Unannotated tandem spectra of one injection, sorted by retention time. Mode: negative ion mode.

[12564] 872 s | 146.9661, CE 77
m/e | rel. int.
--- | ---
42.006 | 71
45.994 | 65
57.976 | 58
61.988 | 999
85.029 | 61

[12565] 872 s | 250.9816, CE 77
m/e | rel. int.
--- | ---
56.905 | 838
95.690 | 740
95.930 | 999

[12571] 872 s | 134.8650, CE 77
m/e | rel. int.
--- | ---
45.806 | 25
48.093 | 23
53.390 | 21
99.926 | 203
129.229 | 28
134.866 | 999

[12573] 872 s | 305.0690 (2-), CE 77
m/e | rel. int.
--- | ---
64.608 | 374
128.035 | 999
134.602 | 450
143.046 | 818

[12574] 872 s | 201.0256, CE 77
m/e | rel. int.
--- | ---
48.678 | 117
49.176 | 98
59.014 | 999
64.717 | 89
118.105 | 93
134.695 | 98

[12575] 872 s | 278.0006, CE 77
m/e | rel. int.
--- | ---
56.935 | 894
61.988 | 999
159.000 | 829
234.283 | 950

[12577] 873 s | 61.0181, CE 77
m/e | rel. int.
--- | ---
61.018 | 999

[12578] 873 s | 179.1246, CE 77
m/e | rel. int.
--- | ---
42.018 | 74
136.100 | 999
162.099 | 27
179.125 | 57

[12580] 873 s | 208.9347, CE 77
m/e | rel. int.
--- | ---
47.000 | 999
104.039 | 878
159.940 | 861

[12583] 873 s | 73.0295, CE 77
m/e | rel. int.
--- | ---
73.030 | 999

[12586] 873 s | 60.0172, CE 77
m/e | rel. int.
--- | ---
60.017 | 999

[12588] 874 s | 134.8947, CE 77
m/e | rel. int.
--- | ---
52.924 | 19
81.055 | 16
99.926 | 150
111.147 | 21
134.895 | 999

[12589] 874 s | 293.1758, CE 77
m/e | rel. int.
--- | ---
220.148 | 587
221.155 | 999
236.105 | 610
289.807 | 83

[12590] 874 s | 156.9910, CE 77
m/e | rel. int.
--- | ---
55.044 | 75
59.014 | 999
87.077 | 82
88.921 | 80

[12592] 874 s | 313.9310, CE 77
m/e | rel. int.
--- | ---
59.130 | 114
61.988 | 999
63.256 | 120
65.459 | 113
93.884 | 145
94.787 | 137

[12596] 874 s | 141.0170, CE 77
m/e | rel. int.
--- | ---
59.014 | 999

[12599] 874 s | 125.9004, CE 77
m/e | rel. int.
--- | ---
70.510 | 27
125.900 | 999

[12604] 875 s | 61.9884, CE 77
m/e | rel. int.
--- | ---
45.994 | 71
61.988 | 999

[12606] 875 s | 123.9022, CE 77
m/e | rel. int.
--- | ---
43.087 | 18
48.274 | 19
55.854 | 20
75.290 | 16
78.320 | 19
99.824 | 20
123.902 | 999

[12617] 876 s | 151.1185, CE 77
m/e | rel. int.
--- | ---
42.478 | 22
47.343 | 23
50.300 | 20
50.794 | 24
59.914 | 20
67.535 | 22
104.110 | 22
151.119 | 999

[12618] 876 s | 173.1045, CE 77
m/e | rel. int.
--- | ---
76.970 | 261
103.016 | 48
131.083 | 398
134.148 | 40
154.948 | 999

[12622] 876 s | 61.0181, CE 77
m/e | rel. int.
--- | ---
61.018 | 999

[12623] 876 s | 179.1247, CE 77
m/e | rel. int.
--- | ---
42.018 | 54
46.074 | 26
54.899 | 24
78.959 | 29
136.100 | 999
179.124 | 64

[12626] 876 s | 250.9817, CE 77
m/e | rel. int.
--- | ---
143.797 | 945
168.633 | 777
171.460 | 999
174.657 | 858
188.917 | 868
189.713 | 854
195.521 | 777
207.902 | 935

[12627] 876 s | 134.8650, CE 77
m/e | rel. int.
--- | ---
99.926 | 175
107.011 | 24
134.866 | 999

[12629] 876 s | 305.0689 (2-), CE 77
m/e | rel. int.
--- | ---
73.997 | 545
101.160 | 514
128.035 | 740
132.735 | 539
143.047 | 999
146.333 | 563
150.249 | 545
156.395 | 489
407.630 | 554

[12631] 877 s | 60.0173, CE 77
m/e | rel. int.
--- | ---
60.017 | 999

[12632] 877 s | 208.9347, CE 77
m/e | rel. int.
--- | ---
58.970 | 695
95.829 | 669
126.095 | 618
130.764 | 598
151.119 | 999

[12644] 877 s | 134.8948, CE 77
m/e | rel. int.
--- | ---
43.553 | 32
46.376 | 27
54.741 | 32
67.240 | 29
99.926 | 124
134.895 | 999

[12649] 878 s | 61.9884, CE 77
m/e | rel. int.
--- | ---
45.994 | 68
61.988 | 999

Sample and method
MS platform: Thermo Orbitrap Exploris 240
Run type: pooled QC
Run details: material: Bacterial cells
Title: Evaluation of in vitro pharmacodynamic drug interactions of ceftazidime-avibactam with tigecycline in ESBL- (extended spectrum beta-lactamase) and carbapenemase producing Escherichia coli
